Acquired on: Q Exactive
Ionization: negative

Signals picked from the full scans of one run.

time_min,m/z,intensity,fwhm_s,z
18.31,95.980,1.4e5,100,-
18.31,143.108,1.0e5,94,-
18.31,860.721,1.0e5,6,-
18.31,188.870,9.4e4,9,-
18.31,334.924,8.0e4,6,-
18.31,349.390,5.2e4,4,-
18.33,180.927,2.9e5,32,-
18.33,147.963,2.3e5,10,-
18.33,122.963,1.8e5,12,-
18.33,228.844,1.6e5,4,-
18.33,146.987,1.3e5,20,-
18.33,114.020,1.3e5,134,-
18.33,140.934,1.1e5,6,-
18.33,354.860,9.8e4,6,-
18.33,139.002,8.7e4,12,-
18.33,586.820,8.2e4,25,-
18.33,418.866,6.5e4,6,-
18.33,310.878,5.8e4,6,-
18.36,162.953,4.8e5,12,-
18.36,188.931,3.8e5,7,-
18.36,246.898,2.9e5,25,-
18.36,402.885,2.3e5,22,-
18.36,150.963,2.1e5,32,-
18.36,896.043,1.4e5,6,-
18.36,726.781,1.2e5,9,-
18.36,105.936,1.2e5,7,-
18.36,100.959,9.6e4,9,-
18.36,412.887,8.2e4,10,-
18.36,456.896,7.6e4,6,-
18.36,400.826,7.6e4,4,-
18.36,72.535,7.2e4,6,-
18.36,347.714,6.7e4,6,-
18.38,399.885,5.0e5,26,-
18.38,580.314,3.7e5,16,-
18.38,229.025,2.9e5,10,-
18.38,286.891,2.9e5,23,-
18.38,79.865,2.5e5,9,-
18.38,71.014,1.9e5,35,-
18.38,898.712,1.7e5,9,-
18.38,878.716,1.6e5,9,-
18.38,85.752,9.9e4,15,-
18.38,478.858,9.9e4,4,-
18.38,687.284,8.4e4,17,-
18.38,131.035,8.2e4,7,-
18.38,167.015,7.0e4,12,-
18.38,486.856,6.8e4,6,-
18.38,348.056,5.4e4,7,-
18.38,367.695,5.0e4,7,-
18.40,294.927,7.0e4,12,-
18.41,792.747,3.9e5,22,-
18.41,825.064,3.5e5,22,-
18.41,548.830,3.4e5,25,-
18.41,845.732,3.3e5,23,-
18.41,163.015,2.9e5,16,-
18.41,229.022,2.6e5,7,-
18.41,767.753,2.4e5,16,-
18.41,82.973,2.1e5,19,-
18.41,103.414,2.0e5,6,-
18.41,73.978,2.0e5,7,-
18.41,388.888,2.0e5,12,-
18.41,335.057,1.8e5,19,-
18.41,189.008,1.8e5,15,-
18.41,123.003,1.7e5,15,-
18.41,191.951,1.7e5,12,-
18.41,295.036,1.7e5,23,-
18.41,440.893,1.6e5,23,-
18.41,363.887,1.6e5,28,-
18.41,401.079,1.6e5,15,-
18.41,70.313,1.6e5,6,-
18.41,284.959,1.4e5,6,-
18.41,655.293,1.3e5,6,-
18.41,138.999,1.3e5,10,-
18.41,347.865,1.1e5,6,-
18.41,483.875,1.1e5,16,-
18.41,145.980,1.1e5,9,-
18.41,251.948,6.6e4,6,-
18.41,269.040,6.5e4,4,-
18.41,270.922,6.5e4,7,-
18.43,167.961,4.9e5,34,-
18.43,162.967,4.2e5,10,-
18.43,789.744,4.0e5,15,-
18.43,124.972,3.5e5,34,-
18.43,188.930,3.2e5,9,-
18.43,315.403,3.1e5,4,-
18.43,228.942,3.0e5,9,-
18.43,227.948,2.9e5,26,-
18.43,803.075,2.6e5,9,-
18.43,257.922,2.2e5,9,-
18.43,76.200,2.0e5,9,-
18.43,825.398,1.9e5,13,-
18.43,225.969,1.5e5,5,-
18.43,420.865,1.2e5,17,-
18.43,364.881,1.1e5,3,-
18.43,73.728,1.1e5,29,-
18.43,641.779,9.2e4,4,-
18.43,697.443,8.7e4,7,-
18.43,485.855,8.3e4,9,-
18.43,469.851,7.4e4,9,-
18.43,268.910,6.9e4,9,-
18.43,441.104,6.5e4,10,-
18.43,268.807,6.3e4,7,-
18.43,390.924,5.5e4,7,-
18.45,683.779,2.7e5,16,-
18.46,686.783,5.0e5,19,-
18.46,91.640,4.8e5,23,-
18.46,696.776,4.5e5,13,-
18.46,190.955,4.1e5,35,-
18.46,719.100,3.9e5,9,-
18.46,162.905,3.4e5,12,-
18.46,185.977,3.4e5,34,-
18.46,951.196,3.2e5,20,-
18.46,352.863,2.3e5,19,-
18.46,931.196,2.3e5,17,-
18.46,754.758,2.3e5,9,-
18.46,188.870,1.8e5,10,-
18.46,402.373,1.7e5,9,-
18.46,311.939,1.3e5,10,-
18.46,87.974,1.1e5,9,-
18.46,368.066,1.1e5,6,-
18.46,417.862,1.0e5,3,-
18.46,205.966,9.8e4,6,-
18.47,256.927,4.0e5,33,-
18.47,400.897,3.7e5,26,-
18.47,228.841,2.9e5,16,-
18.47,392.856,2.5e5,16,-
18.47,400.891,2.3e5,25,-
18.47,294.770,1.8e5,13,-
18.47,294.918,1.8e5,28,-
18.47,674.302,3.8e4,6,-
18.48,845.231,4.8e5,13,-
18.48,123.971,4.4e5,36,-
18.48,508.836,4.3e5,26,-
18.48,378.887,3.9e5,3,-
18.48,294.922,3.8e5,28,-
18.48,898.213,3.6e5,22,-
18.48,165.974,3.5e5,16,-
18.48,99.007,3.4e5,29,-
18.48,465.857,3.2e5,23,-
18.48,237.933,2.7e5,26,-
18.48,944.029,2.5e5,20,-
18.48,838.399,2.3e5,15,-
18.48,628.832,2.1e5,4,-
18.48,122.931,2.0e5,19,-
18.48,156.955,2.0e5,22,-
18.48,790.078,1.9e5,13,-
18.48,334.734,1.9e5,10,-
18.48,297.915,1.9e5,26,-
18.48,984.681,1.7e5,7,-
18.48,400.655,1.7e5,12,-
18.48,449.862,1.6e5,16,-
18.48,684.113,1.6e5,10,-
18.48,400.834,1.5e5,22,-
18.48,85.752,1.4e5,10,-
18.48,271.938,1.4e5,4,-
18.48,489.854,1.3e5,20,-
18.48,909.715,1.3e5,10,-
18.48,375.924,1.2e5,16,-
18.48,840.763,1.2e5,7,-
18.48,694.805,1.2e5,13,-
18.48,139.000,1.0e5,6,-
18.48,440.616,8.1e4,6,-
18.48,571.822,6.4e4,9,-
18.50,567.832,1.9e5,10,-
18.50,634.301,4.8e4,12,-
18.50,895.375,4.6e5,20,-
18.50,792.247,4.6e5,20,-
18.50,878.216,4.0e5,15,2
18.50,309.952,4.0e5,28,-
18.50,759.767,2.7e5,19,-
18.50,648.121,2.4e5,14,-
18.50,103.414,2.1e5,7,-
18.50,661.451,1.8e5,10,-
18.50,874.052,1.8e5,6,-
18.50,860.388,1.7e5,19,-
18.50,82.087,1.6e5,6,-
18.50,91.638,1.4e5,28,-
18.50,161.952,1.0e5,6,-
18.50,85.030,9.3e4,6,-
18.50,394.853,8.7e4,19,-
18.50,372.894,8.7e4,27,-
18.50,481.888,8.0e4,15,-
18.52,296.920,4.1e5,22,-
18.52,692.787,2.7e5,19,-
18.52,673.800,2.4e5,19,-
18.52,369.387,1.1e5,12,-
18.52,288.888,9.2e4,17,-
18.53,825.233,5.0e5,23,-
18.53,362.892,4.4e5,23,-
18.53,932.700,3.0e5,23,-
18.53,866.726,2.6e5,7,-
18.53,168.962,2.6e5,36,-
18.53,620.816,2.5e5,6,-
18.53,697.110,2.3e5,4,-
18.53,590.817,1.8e5,12,-
18.53,719.433,1.7e5,13,-
18.53,768.088,1.7e5,6,-
18.53,732.764,1.6e5,6,-
18.53,984.181,1.6e5,9,-
18.53,601.806,1.6e5,15,-
18.53,458.828,1.5e5,4,-
18.53,100.219,1.4e5,26,-
18.53,87.974,1.2e5,6,-
18.53,83.726,1.0e5,31,-
18.53,648.456,9.5e4,6,-
18.53,375.900,9.4e4,10,-
18.53,311.931,9.0e4,4,-
18.53,469.851,8.8e4,4,-
18.53,428.882,7.3e4,3,-
18.53,441.106,6.9e4,6,-
18.55,295.406,4.8e5,26,-
18.55,614.805,4.7e5,22,-
18.55,588.837,2.7e5,25,-
18.55,505.849,1.4e5,22,-
18.55,350.931,9.6e4,22,-
18.55,600.818,9.0e4,19,-
18.55,456.896,7.3e4,12,-
18.55,772.752,4.7e5,17,-
18.55,100.002,2.3e5,20,-
18.55,335.399,2.1e5,13,-
18.55,76.200,2.0e5,7,-
18.55,100.989,1.9e5,10,-
18.55,527.331,1.8e5,16,-
18.55,244.964,1.8e5,22,-
18.55,966.019,1.5e5,6,-
18.55,163.994,1.5e5,35,-
18.55,401.084,1.4e5,13,-
18.55,383.890,1.2e5,16,-
18.55,349.391,1.2e5,18,-
18.55,306.923,1.0e5,19,-
18.55,272.947,7.3e4,3,-
18.55,654.303,7.3e4,4,-
18.55,478.859,6.3e4,4,-
18.55,356.886,6.3e4,9,-
18.55,498.820,5.3e4,7,-
18.57,269.928,3.5e5,27,-
18.57,343.898,3.3e5,20,-
18.58,203.987,3.9e5,35,-
18.58,732.430,3.5e5,16,-
18.58,172.958,2.7e5,34,-
18.58,754.423,2.4e5,9,-
18.58,189.009,2.1e5,17,-
18.58,895.709,2.0e5,10,-
18.58,803.408,1.6e5,6,-
18.58,387.879,1.5e5,17,-
18.58,248.895,1.3e5,19,-
18.58,614.304,1.1e5,6,-
18.58,101.012,9.2e4,32,-
18.58,400.826,7.4e4,12,-
18.58,698.277,7.3e4,9,-
18.60,408.884,4.1e5,21,-
18.60,707.774,3.3e5,16,-
18.60,111.009,3.1e5,13,-
18.60,760.760,2.8e5,22,-
18.60,803.075,2.6e5,6,-
18.60,813.739,2.1e5,6,-
18.60,527.831,1.5e5,10,-
18.60,294.882,1.5e5,28,-
18.60,355.902,1.5e5,7,-
18.60,401.076,1.4e5,3,-
18.60,117.929,1.2e5,7,-
18.60,646.791,1.2e5,10,-
18.60,85.752,1.0e5,7,-
18.60,87.974,9.8e4,9,-
18.60,645.294,9.0e4,8,-
18.60,100.959,8.7e4,9,-
18.60,222.928,7.5e4,6,-
18.60,368.070,7.5e4,6,-
18.60,228.968,7.4e4,6,-
18.60,390.924,6.0e4,16,-
18.62,400.904,1.2e5,23,-
18.62,454.353,2.9e5,4,2
18.62,134.973,2.0e5,29,-
18.62,100.002,2.0e5,10,-
18.62,228.948,1.9e5,6,-
18.62,468.856,1.8e5,26,-
18.62,754.757,1.5e5,6,-
18.62,364.881,1.0e5,4,-
18.62,509.842,8.3e4,16,-
18.62,571.823,5.2e4,9,-
18.64,334.738,1.2e5,8,-
18.64,401.088,8.6e4,6,-
18.64,412.887,4.7e4,18,-
18.65,162.968,3.7e5,15,-
18.65,122.972,2.5e5,13,-
18.65,162.970,1.7e5,6,-
18.65,229.028,1.7e5,6,-
18.65,697.443,1.1e5,10,-
18.65,732.765,1.0e5,12,-
18.65,418.866,8.4e4,4,-
18.65,139.000,8.3e4,12,-
18.65,335.055,7.2e4,6,-
18.65,354.893,7.1e4,10,-
18.65,347.717,6.3e4,5,-
18.65,694.804,6.1e4,3,-
18.65,574.822,5.9e4,9,-
18.67,838.398,1.2e5,9,-
18.67,188.868,8.5e4,6,-
18.67,400.651,7.9e4,5,-
18.67,400.663,7.9e4,9,-
18.67,294.766,7.7e4,4,-
18.67,608.791,5.1e4,4,-
18.69,439.864,4.7e4,10,-
18.70,228.839,2.4e5,10,-
18.70,191.951,1.8e5,9,-
18.70,122.932,1.6e5,12,-
18.70,356.905,1.4e5,3,-
18.70,386.882,8.2e4,7,-
18.70,162.972,7.0e4,9,-
18.70,440.618,4.9e4,7,-
18.70,698.277,4.5e4,6,-
18.70,615.809,4.4e4,12,-
18.72,122.962,1.6e5,7,-
18.72,123.004,1.5e5,9,-
18.72,860.390,1.1e5,4,-
18.72,335.061,1.1e5,10,-
18.72,409.868,7.4e4,7,-
18.72,232.925,6.1e4,4,-
18.72,478.858,6.0e4,15,-
18.72,684.113,4.9e4,6,-
18.75,600.817,1.0e5,4,-
18.75,334.870,6.3e4,6,-
18.75,145.980,5.7e4,10,-
18.75,389.872,4.4e4,4,-
18.77,188.872,1.1e5,12,-
18.77,334.733,6.6e4,6,-
18.77,114.936,5.3e4,66,-
18.77,481.888,4.1e4,6,-
18.80,188.949,1.6e5,12,-
18.80,229.021,1.3e5,13,-
18.80,825.065,1.2e5,6,-
18.80,100.989,9.9e4,12,-
18.80,200.958,9.2e4,21,-
18.80,401.076,5.7e4,3,-
18.80,140.934,5.2e4,6,-
18.80,419.867,4.2e4,3,-
18.82,228.923,2.3e5,6,-
18.82,266.930,1.1e5,18,-
18.82,123.902,7.2e4,12,-
18.82,790.078,7.0e4,10,-
18.82,100.959,6.7e4,9,-
18.82,154.948,6.4e4,26,-
18.82,356.886,4.1e4,4,-
18.84,142.051,5.2e4,6,-
18.84,262.908,3.8e4,12,-
18.87,123.004,7.2e4,12,-
18.87,694.766,5.9e4,13,-
18.87,101.013,4.5e4,14,-
18.89,852.717,8.7e4,10,-
18.89,885.700,7.3e4,7,-
18.89,118.927,7.1e4,20,-
18.92,673.772,2.1e5,9,1
18.92,726.752,2.0e5,9,-
18.92,746.748,1.9e5,9,-
18.92,693.768,1.6e5,7,-
18.92,779.736,1.3e5,9,-
18.92,830.056,1.0e5,6,-
18.92,799.733,1.0e5,11,-
18.92,832.717,1.0e5,8,-
18.92,808.065,8.7e4,6,-
18.92,843.388,7.2e4,7,-
18.92,180.959,6.8e4,21,-
18.92,737.420,6.2e4,7,-
18.92,500.825,5.1e4,9,-
18.92,668.766,5.0e4,10,-
18.92,458.833,4.6e4,11,-
18.92,140.966,4.5e4,20,-
18.92,356.874,4.0e4,11,-
18.92,524.806,3.8e4,11,-
18.94,375.870,2.3e5,12,1
18.94,640.783,1.4e5,7,1
18.94,194.906,4.9e5,15,-
18.94,562.801,2.2e5,12,1
18.94,840.707,2.0e5,9,-
18.94,620.787,1.6e5,8,1
18.94,946.673,1.2e5,9,-
18.94,567.803,1.0e5,9,1
18.94,587.799,9.6e4,9,-
18.94,701.754,9.6e4,8,-
18.94,807.719,8.6e4,6,-
18.94,195.906,8.0e4,17,-
18.94,595.786,5.0e4,9,-
18.94,409.358,4.3e4,9,2
18.96,681.758,1.1e5,6,1
18.97,408.856,3.4e5,9,1
18.97,522.807,3.1e5,11,1
18.97,355.874,2.8e5,9,-
18.97,628.774,2.5e5,10,1
18.97,734.739,1.9e5,9,-
18.97,114.934,9.6e4,20,-
18.97,754.738,9.2e4,6,-
18.97,286.917,7.2e4,11,-
18.97,787.723,7.1e4,8,-
18.97,461.838,7.1e4,9,-
18.97,288.896,6.5e4,16,-
18.97,272.884,5.6e4,10,-
18.99,456.835,4.9e5,12,-
18.99,648.770,9.4e4,6,1
18.99,383.857,7.4e4,8,-
18.99,656.757,5.6e4,6,1
18.99,575.791,5.4e4,6,-
